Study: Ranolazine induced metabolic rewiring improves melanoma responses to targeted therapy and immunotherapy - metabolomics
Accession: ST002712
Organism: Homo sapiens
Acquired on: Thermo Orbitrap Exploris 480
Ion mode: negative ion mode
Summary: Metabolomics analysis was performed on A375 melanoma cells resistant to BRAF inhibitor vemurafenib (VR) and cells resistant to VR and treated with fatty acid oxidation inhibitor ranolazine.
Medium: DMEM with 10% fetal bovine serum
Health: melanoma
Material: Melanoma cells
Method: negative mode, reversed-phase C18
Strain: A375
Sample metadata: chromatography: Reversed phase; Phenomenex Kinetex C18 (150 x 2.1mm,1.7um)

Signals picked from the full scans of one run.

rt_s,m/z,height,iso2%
165,822.649,6.3e4,-
165,201.077,6.1e4,-
165,727.610,6.0e4,-
165,127.040,5.9e4,-
165,273.134,5.7e4,-
166,87.009,4.3e5,-
166,389.330,6.5e4,-
166,185.082,5.2e4,-
166,457.317,1.3e5,-
166,613.559,8.1e4,-
166,187.098,7.2e4,-
166,297.244,2.8e5,-
166,430.215,2.2e5,-
166,573.310,1.2e5,-
166,583.495,1.1e5,-
166,418.344,9.9e4,-
166,513.365,7.4e4,-
166,299.149,5.9e4,-
166,281.249,5.6e4,-
167,389.325,3.5e5,-
167,143.991,1.1e5,-
167,97.323,9.2e4,-
167,85.030,6.7e4,-
167,94.981,2.8e5,-
167,441.263,2.6e5,-
167,122.976,1.4e5,-
167,277.051,1.2e5,-
167,293.179,1.1e5,-
167,351.203,8.1e4,-
167,102.957,6.1e4,-
167,273.098,5.4e4,-
167,87.617,5.1e4,-
167,194.049,2.1e5,-
167,819.412,2.1e5,-
167,132.868,1.6e5,-
167,156.945,1.3e5,-
167,443.260,1.3e5,-
167,146.966,8.2e4,-
167,113.024,6.2e4,-
167,372.294,6.1e4,-
